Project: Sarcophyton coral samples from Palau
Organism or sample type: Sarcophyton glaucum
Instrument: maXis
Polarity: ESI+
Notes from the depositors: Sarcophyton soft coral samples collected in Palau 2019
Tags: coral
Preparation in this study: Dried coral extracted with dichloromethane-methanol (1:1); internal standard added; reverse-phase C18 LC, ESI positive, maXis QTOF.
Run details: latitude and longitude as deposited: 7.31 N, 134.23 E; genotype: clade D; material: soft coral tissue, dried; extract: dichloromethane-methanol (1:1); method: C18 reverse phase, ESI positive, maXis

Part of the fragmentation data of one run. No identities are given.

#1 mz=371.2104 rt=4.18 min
95.0546: 4.2
105.0376: 4.1
119.0560: 2.8
135.0526: 3.6
145.0754: 2.8
157.0723: 3.7
159.0517: 3.4
159.0910: 3.4
181.0621: 2.8
193.0465: 3.1
215.0489: 3.4
247.9140: 7.9
271.9180: 3.9
273.0923: 2.8
298.9823: 3.1
299.1187: 2.8
355.9500: 3.1
369.1995: 8.9
371.2105: 100.0

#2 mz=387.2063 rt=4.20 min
121.0359: 2.4
123.0909: 3.8
124.9921: 8.7
133.0714: 2.0
134.9356: 2.5
143.0898: 2.2
159.0907: 2.1
166.0543: 2.6
172.1001: 2.9
173.0746: 2.3
223.1243: 2.5
225.0216: 2.1
246.8940: 2.1
259.0879: 2.1
267.1267: 2.5
285.1686: 25.7
286.1713: 5.5
288.0490: 3.2
309.1186: 2.0
313.1320: 2.0
327.2146: 2.9
329.1520: 2.7
341.1676: 2.4
353.1630: 3.0
355.1788: 2.5
371.1822: 9.0
385.1903: 24.2
387.2057: 100.0

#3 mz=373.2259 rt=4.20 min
355.1793: 2.4
371.2109: 100.0
373.2244: 43.4

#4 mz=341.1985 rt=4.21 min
93.0362: 6.0
95.0508: 5.2
105.0390: 4.1
107.0188: 4.7
110.0287: 4.7
119.0580: 6.4
121.0721: 8.9
123.0536: 5.6
143.0591: 5.2
145.0745: 7.6
149.0678: 9.7
157.0746: 3.9
161.0698: 11.3
161.1064: 5.2
163.9573: 3.9
166.0499: 4.5
167.0600: 4.9
173.0751: 6.5
173.1107: 4.5
175.0943: 4.6
177.0085: 3.9
182.0866: 7.5
205.0202: 5.6
213.1065: 5.3
215.1266: 7.5
223.1295: 3.9
227.0476: 5.0
256.8523: 3.9
284.1933: 5.9
288.0408: 4.5
339.1843: 14.4
341.1967: 100.0

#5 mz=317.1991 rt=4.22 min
81.0358: 40.3
91.0207: 30.4
93.0367: 72.2
95.0515: 33.0
105.0379: 72.0
107.0546: 85.3
109.0346: 39.6
119.0563: 100.0
121.0722: 81.2
123.0506: 32.3
131.0582: 80.3
133.0739: 93.3
135.0536: 34.8
142.0505: 28.0
143.0591: 90.5
145.0750: 97.1
147.0561: 39.9
147.0903: 70.1
149.0705: 76.6
155.0599: 46.5
157.0765: 72.8
159.0551: 31.5
159.0932: 70.6
161.0720: 74.7
161.1087: 29.6
169.0787: 41.2
171.0941: 81.3
173.0739: 36.2
173.1102: 43.5
175.0888: 34.1
177.0695: 46.7
183.0947: 33.8
185.1107: 32.7
187.0902: 29.8
197.1127: 46.7
213.1439: 31.1

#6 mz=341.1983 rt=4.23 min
81.0330: 4.3
93.0393: 4.3
105.0419: 6.9
119.0590: 2.5
131.0587: 3.0
135.0522: 4.1
135.0908: 3.4
143.0635: 6.5
147.0546: 2.9
161.0729: 6.0
165.0435: 4.5
172.0666: 3.1
173.0323: 3.5
175.0879: 3.9
187.1283: 2.6
191.0800: 2.9
197.1192: 2.6
199.1282: 2.5
209.1185: 3.8
215.1241: 2.7
220.9258: 2.7
221.0275: 2.4
223.1275: 3.0
227.1256: 3.4
300.2210: 5.8
339.1821: 6.4
341.1984: 100.0

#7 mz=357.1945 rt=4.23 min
105.0367: 7.4
107.0530: 3.9
109.0337: 2.9
119.0560: 4.2
121.0745: 2.2
129.0435: 3.9
130.9754: 4.5
131.0563: 3.0
135.0902: 3.2
145.0745: 6.4
155.0566: 2.0
156.0123: 2.3
158.9693: 2.1
161.0795: 2.8
161.1100: 2.3
167.0624: 2.8
175.1332: 2.2
182.0854: 2.7
183.0950: 3.1
195.0942: 3.4
197.1151: 4.8
199.1290: 2.2
203.0865: 2.4
213.1067: 2.6
222.9232: 3.5
229.0873: 2.2
253.1469: 2.4
257.0952: 2.2
257.1318: 2.9
283.1590: 5.1
285.1318: 2.4
285.1701: 5.3
313.1639: 2.3
339.1815: 5.9
355.1759: 37.3
357.1941: 100.0

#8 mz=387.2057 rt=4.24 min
91.0198: 6.6
93.0364: 6.4
105.0396: 8.7
107.0546: 6.4
133.0719: 10.6
135.0160: 5.7
137.0686: 5.2
157.0760: 9.7
173.0694: 12.3
187.0900: 9.2
189.0664: 6.7
199.1279: 5.5
203.0858: 14.0
217.1010: 64.7
218.1050: 8.0
273.1295: 8.8
274.1327: 6.3
283.1538: 67.7
284.1556: 12.2
287.1471: 23.9
289.1277: 7.6
290.1369: 5.9
311.1882: 9.7
312.8984: 7.7
313.1690: 9.4
315.1438: 5.7
315.1798: 17.9
327.1777: 8.3
327.2160: 6.0
342.2056: 5.3
355.1763: 46.2
369.1933: 22.6
370.1993: 15.9
371.1848: 13.0
385.1921: 100.0
387.2028: 73.5

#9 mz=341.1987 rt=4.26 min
81.0345: 4.8
91.0217: 2.7
93.0371: 2.7
95.0535: 2.7
107.0558: 6.0
109.0698: 2.4
118.0420: 2.9
119.0577: 3.8
121.0730: 6.2
133.0743: 4.1
143.0584: 2.5
145.0757: 6.9
148.9862: 2.7
149.0318: 4.0
149.0711: 9.4
159.0527: 2.6
159.0929: 3.8
161.0712: 5.3
163.9549: 3.2
169.0771: 3.8
171.0627: 2.6
173.1095: 3.0
175.0864: 3.9
183.0895: 2.3
185.1100: 4.2
195.0945: 3.1
197.1120: 4.2
199.1274: 3.3
223.1246: 2.8
259.1268: 2.6
283.1947: 5.1
300.2178: 3.5
325.1980: 2.8
339.1413: 3.7
339.1804: 19.4
341.1986: 100.0

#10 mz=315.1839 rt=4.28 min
81.0350: 32.2
91.0214: 28.7
93.0360: 30.6
105.0388: 95.9
107.0532: 44.3
109.0696: 25.1
117.0411: 32.3
119.0564: 89.4
121.0723: 30.8
131.0582: 79.6
133.0732: 62.6
135.0542: 42.5
142.0511: 24.7
143.0592: 52.4
145.0749: 100.0
147.0540: 35.3
147.0906: 46.4
149.0720: 45.3
155.0617: 30.0
156.0677: 27.3
157.0761: 66.1
159.0925: 67.4
161.0719: 68.3
169.0778: 45.3
170.0839: 25.2
171.0937: 54.2
173.1082: 40.9
175.0904: 37.8
177.0686: 39.4
183.0951: 44.6
185.1111: 31.3
196.1036: 25.1
199.0914: 25.6
199.1298: 25.9
209.1123: 26.8
269.1762: 34.7

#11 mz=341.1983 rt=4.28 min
93.0348: 3.0
105.0376: 2.6
107.0544: 8.8
109.0714: 2.4
119.0533: 1.7
121.0746: 1.6
133.0374: 2.9
133.0732: 3.0
135.0531: 5.3
143.0594: 1.6
149.0699: 10.5
155.0593: 1.8
161.0693: 3.3
161.1096: 4.5
173.0748: 2.0
173.1089: 1.7
175.0912: 1.7
185.0336: 1.6
187.0894: 2.7
189.1042: 1.7
199.0900: 1.8
200.1237: 1.6
211.1328: 2.2
215.1224: 1.7
223.1300: 2.0
225.1137: 1.6
227.1268: 3.3
234.9161: 1.6
253.0751: 2.0
255.0921: 2.7
283.1890: 2.3
284.1609: 1.8
300.2206: 2.2
313.1987: 1.7
339.1809: 10.9
341.1987: 100.0

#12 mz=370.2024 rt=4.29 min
79.0204: 15.2
100.9393: 25.1
105.0369: 17.8
121.0717: 46.1
131.0594: 15.8
133.0735: 16.9
173.0736: 21.4
185.1129: 15.1
218.1079: 15.2
239.0784: 18.3
243.9243: 17.8
254.9185: 36.1
257.1315: 15.1
287.1439: 21.6
297.9778: 32.9
325.1397: 16.2
327.1804: 18.5
341.1606: 14.7
353.9487: 15.8
355.1804: 100.0
355.9466: 27.4
370.1997: 56.5

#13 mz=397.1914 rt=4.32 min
95.0502: 21.2
105.0370: 44.8
107.0535: 21.5
108.0576: 31.3
109.0700: 22.1
119.0553: 39.6
121.0370: 33.7
129.0395: 22.7
130.9743: 23.6
133.0732: 38.0
135.0534: 61.7
135.0882: 20.6
145.0744: 40.8
161.1067: 21.8
169.0777: 24.8
175.0877: 28.5
183.0953: 31.9
185.0289: 21.8
191.0211: 23.6
193.0623: 21.8
197.1133: 37.1
199.0926: 27.0
202.0814: 21.5
203.0845: 21.8
209.1111: 25.1
225.1460: 37.4
241.1414: 21.2
287.1112: 26.1
333.1250: 25.5
337.1629: 35.9
339.1800: 62.0
340.1829: 27.0
341.2024: 31.3
355.1786: 62.3
357.1743: 21.5
397.1941: 100.0

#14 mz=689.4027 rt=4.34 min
219.0455: 2.1
256.0899: 2.3
271.1533: 4.4
288.9088: 2.1
309.1707: 2.6
325.1622: 2.2
327.1896: 2.0
327.2235: 4.1
339.1768: 3.1
341.1595: 2.9
341.1972: 12.4
343.2140: 2.2
353.1624: 2.8
354.1661: 3.6
355.1778: 100.0
356.1830: 19.5
357.1902: 17.1
358.1947: 3.3
359.2055: 2.1
369.1965: 2.7
371.2098: 14.8
372.1818: 3.7
372.2125: 3.7
373.1907: 14.0
374.1937: 3.1
385.1918: 2.9
387.2007: 2.8
389.1848: 5.1
622.0283: 3.3

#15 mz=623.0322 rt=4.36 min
289.9301: 4.4
331.9437: 8.4
351.9508: 6.4
353.9460: 3.6
393.9623: 16.1
413.9700: 8.4
415.9661: 9.2
455.9824: 15.1
457.9801: 3.7
475.9900: 15.8
477.9855: 27.6
540.0044: 80.2
541.0080: 8.9
558.0148: 24.9
623.0318: 100.0

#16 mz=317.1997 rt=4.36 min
81.0342: 35.0
93.0369: 47.7
95.0524: 25.9
105.0393: 77.0
107.0548: 62.4
109.0341: 31.2
119.0566: 100.0
121.0719: 37.3
131.0580: 62.9
133.0742: 74.0
135.0532: 45.7
143.0594: 51.4
145.0752: 64.5
147.0542: 25.9
147.0903: 42.8
149.0708: 30.2
151.0862: 34.5
155.0613: 40.1
157.0767: 59.4
159.0570: 39.7
159.0921: 83.2
161.0720: 45.2
161.1082: 26.7
165.0670: 26.0
169.0782: 28.2
171.0934: 66.3
173.0737: 32.5
173.1089: 49.4
175.0899: 31.7
177.0699: 26.4
183.0951: 49.7
185.1113: 39.5
197.1131: 40.4
201.1076: 25.7
211.1289: 39.2
253.1801: 31.1

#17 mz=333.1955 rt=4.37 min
81.0347: 17.6
91.0196: 26.9
93.0373: 41.0
95.0162: 26.9
95.0536: 28.5
105.0390: 38.2
107.0551: 59.2
109.0348: 48.1
109.0705: 19.3
119.0562: 41.0
121.0361: 20.6
121.0713: 25.8
123.0500: 29.2
129.0409: 20.7
131.0578: 51.3
133.0729: 59.5
135.0540: 25.4
135.0887: 21.7
143.0580: 31.8
145.0750: 36.9
147.0545: 40.8
147.0901: 29.6
149.0707: 64.9
157.0768: 31.5
159.0543: 17.6
159.0916: 25.1
161.0712: 54.7
165.0676: 100.0
169.0777: 27.1
171.0929: 21.8
173.0731: 18.3
173.1108: 30.6
175.0892: 24.2
183.0930: 23.4
189.0694: 18.5
211.1297: 21.2

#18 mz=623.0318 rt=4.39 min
289.9300: 4.8
331.9436: 8.0
351.9508: 6.7
393.9634: 19.1
413.9701: 11.7
415.9662: 10.1
455.9825: 13.8
457.9784: 5.8
475.9900: 16.4
477.9856: 29.7
478.9861: 3.7
540.0043: 78.2
541.0061: 8.7
558.0150: 25.7
623.0321: 100.0

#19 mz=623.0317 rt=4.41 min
289.9286: 6.4
290.9146: 3.6
331.9431: 9.0
351.9508: 8.0
353.9461: 3.8
393.9628: 21.1
395.9589: 3.9
413.9702: 13.6
415.9663: 13.4
455.9827: 15.5
457.9798: 6.4
475.9896: 18.7
477.9853: 33.8
540.0041: 80.7
541.0065: 9.6
558.0153: 28.1
623.0316: 100.0

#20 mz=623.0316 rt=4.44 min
289.9307: 5.1
290.9161: 3.4
331.9432: 7.3
351.9516: 7.4
393.9633: 16.0
413.9704: 9.5
415.9656: 10.1
455.9828: 13.2
457.9778: 5.0
475.9897: 16.7
477.9850: 29.0
540.0038: 73.0
541.0066: 7.3
558.0145: 23.7
623.0317: 100.0

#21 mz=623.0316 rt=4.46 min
269.9230: 4.0
289.9305: 5.8
331.9427: 9.6
351.9506: 7.9
373.9550: 3.7
393.9628: 17.1
413.9702: 11.4
415.9672: 12.0
455.9818: 15.8
457.9777: 5.2
475.9891: 18.4
477.9842: 29.1
540.0037: 80.8
541.0066: 9.5
558.0139: 25.7
623.0319: 100.0

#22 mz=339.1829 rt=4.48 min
81.0331: 10.5
95.0554: 10.5
98.9529: 7.7
105.0403: 8.9
107.0550: 8.1
109.0705: 8.8
121.0736: 10.2
137.0694: 13.2
145.0417: 8.9
145.0743: 7.7
149.0698: 13.1
155.0625: 7.9
159.0925: 11.8
161.0708: 8.5
161.1070: 8.9
171.0942: 9.8
175.0887: 7.4
183.0954: 12.3
185.1074: 7.6
199.9854: 8.0
201.1069: 8.4
225.1464: 12.7
226.9554: 11.0
273.0966: 8.1
283.1562: 8.4
339.1794: 100.0

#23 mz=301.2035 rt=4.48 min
91.0211: 31.9
93.0367: 45.5
95.0532: 33.5
105.0385: 80.7
107.0550: 60.2
109.0328: 24.7
109.0708: 24.7
119.0553: 85.3
121.0726: 48.3
131.0575: 65.6
133.0738: 55.4
135.0539: 25.9
135.0897: 34.2
142.0522: 27.8
143.0596: 30.2
144.0641: 25.3
145.0740: 86.7
147.0895: 46.1
149.0698: 26.8
155.0606: 39.9
157.0763: 100.0
159.0928: 88.9
161.0697: 41.0
161.1088: 25.1
163.0879: 29.0
169.0779: 33.8
171.0946: 51.3
173.1112: 33.8
175.0886: 49.1
183.0966: 55.5
185.1110: 37.4
187.1284: 33.7
199.1277: 28.9
201.1074: 25.0
215.1216: 25.3
225.1453: 24.8

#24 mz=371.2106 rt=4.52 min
91.0205: 2.0
95.0524: 2.2
105.0377: 3.3
119.0216: 2.2
119.0541: 4.4
121.0719: 2.6
131.0590: 2.6
132.0243: 2.5
145.0739: 2.5
188.8967: 2.7
189.0681: 2.0
201.1077: 2.3
202.0778: 2.1
211.1874: 2.6
232.9500: 1.9
245.9187: 2.0
247.9196: 3.2
268.1588: 1.9
268.2499: 13.9
269.2523: 3.8
287.9323: 2.3
293.1179: 1.8
307.9837: 3.1
331.9375: 2.4
353.9452: 2.0
355.1808: 3.9
369.1958: 32.8
371.2090: 100.0

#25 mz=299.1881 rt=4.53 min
81.0344: 22.6
91.0216: 20.3
93.0367: 41.4
105.0386: 54.5
107.0545: 50.6
109.0351: 21.9
119.0559: 38.7
121.0712: 50.4
131.0574: 46.7
133.0746: 37.6
143.0591: 36.7
145.0751: 60.6
147.0551: 20.5
147.0908: 29.7
149.0703: 70.8
157.0770: 49.1
159.0923: 28.9
161.0721: 57.1
163.0871: 32.6
171.0934: 37.5
173.1098: 35.4
175.0892: 100.0
177.0701: 26.8
183.0955: 31.3
185.1102: 23.3
191.0846: 23.7
197.1126: 30.4
199.1265: 36.0
211.1301: 27.8
213.1461: 23.5
223.1324: 27.9
241.1419: 28.9
253.1802: 31.3
255.1945: 40.4
281.1758: 37.6
299.1886: 20.2

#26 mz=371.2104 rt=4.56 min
100.9393: 1.3
107.0558: 1.3
131.0591: 2.3
133.0744: 4.7
143.0583: 1.5
147.0558: 1.3
156.0746: 1.4
157.0737: 1.4
159.0943: 3.4
169.0762: 2.0
173.1128: 1.4
183.0926: 1.5
185.1064: 1.5
187.0894: 1.5
191.0881: 1.6
211.1293: 1.4
212.8922: 1.5
229.9037: 1.4
268.2415: 1.5
290.9673: 1.3
297.9826: 1.9
301.1337: 1.4
312.1941: 1.5
331.9464: 1.8
353.9503: 1.9
355.1791: 1.5
369.1957: 13.1
371.2101: 100.0

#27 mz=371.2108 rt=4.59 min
84.9256: 0.6
95.0538: 0.7
105.0127: 0.6
105.0390: 1.0
107.0538: 0.5
121.0724: 1.1
149.0673: 0.5
159.0926: 0.7
162.0535: 0.5
163.0500: 0.6
175.0875: 0.8
183.0926: 0.5
199.1320: 1.0
276.9715: 0.7
290.9954: 0.8
308.9855: 0.6
311.1839: 0.7
339.1480: 0.7
341.1612: 0.5
341.1998: 0.6
369.1957: 22.9
371.2100: 100.0

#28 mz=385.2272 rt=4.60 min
79.0172: 3.6
93.0369: 3.5
105.0396: 3.1
107.0540: 11.1
108.0580: 2.4
119.0534: 3.7
133.0746: 6.2
145.0747: 3.1
159.0925: 8.5
163.0506: 4.7
169.0759: 2.6
171.0939: 5.6
173.1102: 2.4
175.0493: 3.1
175.0860: 2.9
185.1104: 2.8
189.0679: 4.6
202.0754: 2.8
205.0650: 3.6
217.0677: 4.2
219.0838: 6.1
275.1118: 10.3
283.1514: 7.0
287.1447: 2.8
289.1274: 4.4
311.1875: 4.1
325.2036: 15.8
327.1819: 34.5
328.1894: 2.7
340.1913: 4.7
341.1984: 100.0
342.2027: 15.9
355.1803: 8.8
369.1957: 7.8
370.2014: 7.3
385.2238: 6.7

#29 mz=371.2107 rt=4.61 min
109.0718: 1.4
110.0645: 1.6
119.0545: 2.0
120.9486: 1.4
121.0734: 1.4
123.0504: 1.4
145.0752: 1.4
159.0926: 1.6
161.1058: 1.9
173.1116: 1.6
175.0873: 1.5
189.1058: 1.3
193.0336: 1.5
197.1131: 1.7
201.0670: 1.3
213.1099: 2.1
246.9066: 1.3
247.9095: 1.5
256.1284: 1.4
257.1388: 1.3
275.1076: 1.7
327.1806: 1.7
331.9378: 1.7
341.1972: 4.2
355.9483: 1.6
369.1945: 62.9
371.2103: 100.0

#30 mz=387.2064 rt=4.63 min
93.0364: 4.1
105.0365: 7.3
107.0544: 5.2
109.0731: 4.1
119.0566: 6.6
121.0721: 5.2
133.0728: 9.9
135.0900: 4.4
143.0584: 6.2
147.0915: 4.0
157.0753: 8.2
159.0931: 6.8
202.0758: 4.6
203.0874: 4.5
217.1019: 12.1
219.0818: 6.1
232.0863: 4.6
275.1095: 6.0
283.1538: 17.5
287.1129: 6.5
287.1471: 26.9
289.1263: 5.6
311.1837: 6.4
325.2000: 7.4
327.1806: 30.6
327.2177: 5.9
328.1842: 9.1
341.1986: 100.0
342.2062: 15.7
343.2046: 4.1
355.1784: 20.9
369.1967: 7.8
370.2025: 17.1
371.1811: 8.5
385.2267: 19.6
387.2043: 17.0

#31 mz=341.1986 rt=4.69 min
91.0215: 4.2
93.0364: 5.3
95.0523: 3.9
105.0377: 7.4
107.0544: 7.8
109.0702: 2.2
114.9763: 2.4
119.0572: 6.5
121.0726: 7.5
129.0409: 4.0
131.0589: 9.9
133.0733: 4.6
135.0521: 2.3
144.0674: 3.5
145.0762: 3.5
147.0905: 6.4
149.0707: 5.0
157.0799: 3.8
161.1095: 2.8
169.0772: 8.4
171.0953: 4.0
173.0731: 2.4
173.1100: 3.4
175.0905: 2.4
179.1243: 2.2
181.0797: 4.1
182.0930: 2.3
183.0956: 2.4
185.1112: 5.5
187.1239: 3.2
191.0809: 2.5
201.1347: 3.1
211.1278: 3.5
265.1812: 4.1
339.1832: 14.7
341.1979: 100.0

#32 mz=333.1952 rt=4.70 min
93.0367: 3.0
105.0379: 5.4
107.0545: 3.4
109.0704: 7.1
119.0561: 5.4
121.0716: 4.1
131.0576: 3.9
133.0736: 3.0
135.0544: 3.5
137.0683: 8.8
145.0750: 6.1
147.0904: 3.8
149.0703: 18.2
157.0759: 4.6
159.0920: 3.5
161.0727: 3.9
163.0872: 6.0
165.0675: 100.0
166.0710: 8.8
171.0937: 3.3
173.0724: 3.9
175.0895: 6.5
177.0699: 11.1
187.0907: 3.3
189.0710: 13.5
191.0845: 7.1
199.0907: 4.2
201.1071: 2.9
203.0867: 33.2
204.0903: 5.5
205.1020: 7.2
217.1033: 6.3
245.1391: 2.9
273.1719: 2.9
283.1548: 6.5
301.1681: 5.3

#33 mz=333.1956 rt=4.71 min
93.0365: 3.9
105.0388: 4.5
107.0541: 4.6
109.0698: 6.4
119.0571: 7.3
121.0719: 4.9
131.0569: 7.0
133.0736: 9.1
135.0541: 5.5
137.0691: 13.1
145.0754: 6.2
147.0903: 3.7
149.0710: 14.7
151.0517: 4.3
157.0761: 4.8
159.0923: 3.6
161.0738: 3.7
163.0880: 5.1
165.0672: 100.0
166.0707: 9.7
171.0923: 4.0
173.0724: 4.2
175.0899: 6.4
177.0690: 8.9
187.0886: 4.1
189.0703: 8.9
189.1059: 4.0
191.0851: 6.6
199.0908: 6.0
203.0866: 31.3
204.0919: 3.9
205.1027: 7.7
217.1035: 5.7
255.1572: 3.7
283.1545: 4.2
301.1669: 5.1

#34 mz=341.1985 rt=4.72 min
81.0339: 1.9
93.0370: 1.3
105.0386: 2.9
107.0538: 1.6
109.0686: 1.2
117.0416: 1.4
119.0561: 1.9
123.0537: 1.5
131.0558: 2.3
133.0744: 1.3
143.0584: 1.7
145.0741: 1.9
147.0519: 1.2
149.0701: 1.6
155.0601: 1.5
157.0770: 1.9
159.0965: 1.6
161.0707: 1.5
163.0893: 1.6
165.0707: 1.1
169.0811: 1.5
171.0944: 2.7
173.1134: 2.2
183.0949: 1.5
191.0836: 3.2
195.0943: 1.3
197.1127: 1.4
199.1241: 1.4
223.1337: 1.2
225.1473: 2.9
254.9205: 1.2
255.0502: 1.2
283.1903: 1.5
329.1607: 1.1
339.1850: 4.4
341.1981: 100.0

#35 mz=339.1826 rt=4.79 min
81.0327: 1.0
105.0402: 1.4
118.9851: 0.9
119.0556: 1.5
121.0729: 1.2
131.0572: 1.5
132.9982: 0.7
133.0718: 1.0
137.0017: 1.0
143.0618: 1.4
145.0771: 0.8
149.0686: 0.9
151.0466: 1.3
159.0510: 0.9
161.0716: 1.2
185.1097: 1.3
186.0214: 0.8
187.1239: 1.0
189.1030: 1.2
198.7907: 0.8
199.9755: 0.9
205.0243: 0.8
213.0676: 1.2
223.0474: 1.5
225.1434: 0.8
226.9201: 1.0
227.0433: 0.9
233.0331: 0.7
239.0854: 0.7
241.0174: 0.7
281.1299: 0.8
295.1075: 0.9
313.1712: 0.7
329.1745: 0.9
337.1674: 1.5
339.1824: 100.0

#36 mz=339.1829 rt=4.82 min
81.0350: 1.8
84.9253: 0.6
91.0231: 0.7
93.0335: 0.7
109.0317: 1.2
118.9868: 0.7
119.0537: 1.1
121.0734: 1.1
126.9819: 0.7
133.0722: 0.6
135.0896: 0.8
136.9985: 1.0
145.0759: 1.1
149.0708: 0.6
157.0733: 0.6
159.0935: 0.5
161.0711: 0.9
161.1069: 0.8
163.0178: 0.6
171.0971: 0.6
175.0880: 0.6
203.0557: 0.6
205.0324: 0.8
206.0437: 0.5
223.0445: 0.8
235.1143: 0.5
241.1460: 0.8
249.1060: 0.6
259.0727: 0.8
261.0609: 0.5
268.1192: 0.6
269.0959: 0.6
279.0725: 0.5
330.1706: 1.0
337.1727: 1.2
339.1823: 100.0

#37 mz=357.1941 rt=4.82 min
79.0185: 21.6
81.0344: 56.3
93.0373: 19.2
105.0375: 32.7
107.0541: 30.2
119.0560: 49.8
121.0706: 16.4
131.0586: 25.4
133.0727: 25.7
135.0900: 27.4
143.0591: 24.2
145.0765: 47.8
147.0896: 24.2
159.0939: 48.9
161.0712: 58.3
173.1098: 38.5
175.0896: 19.2
177.0366: 22.6
189.1106: 20.3
205.0352: 39.4
215.1249: 19.0
223.0456: 43.1
241.0579: 65.3
247.0842: 17.4
259.0657: 20.5
263.0871: 20.6
275.0790: 21.1
293.0931: 29.9
297.0912: 18.0
311.1020: 22.7
311.1543: 35.0
329.1687: 67.7
339.1795: 20.7
347.1795: 28.3
355.1774: 100.0
357.1942: 42.7

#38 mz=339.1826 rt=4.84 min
105.0380: 0.7
159.0934: 1.1
171.0944: 0.6
339.1830: 100.0

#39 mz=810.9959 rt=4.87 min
81.0345: 5.2
135.0900: 6.1
255.1952: 4.4
271.1921: 4.2
273.2071: 4.8
281.1779: 6.6
299.1887: 13.1
317.1996: 12.2
336.1765: 9.2
336.6776: 5.0
337.1805: 4.6
345.1809: 6.7
355.1486: 9.4
373.1604: 26.6
374.1645: 6.0
391.1732: 14.7
472.2881: 6.4
472.7906: 4.5
473.2939: 4.2
494.2828: 39.9
494.7847: 26.5
495.2903: 18.7
495.7895: 10.1
503.2881: 20.5
503.7898: 13.0
504.2912: 7.4
591.2988: 6.8
652.3889: 100.0
652.8912: 92.3
653.3923: 43.6
653.8961: 14.9
654.3930: 5.7
671.3644: 25.0
672.3669: 11.1
673.3762: 5.8
689.3753: 6.9

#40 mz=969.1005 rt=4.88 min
339.1833: 100.0
340.1867: 17.7
341.1907: 2.2
357.1948: 19.7
358.1989: 3.4
494.2843: 4.3
494.7860: 2.9
503.2887: 2.5
652.3893: 19.7
652.8919: 15.9
653.3929: 8.1
653.8941: 3.1
655.3989: 8.3
656.4000: 2.7
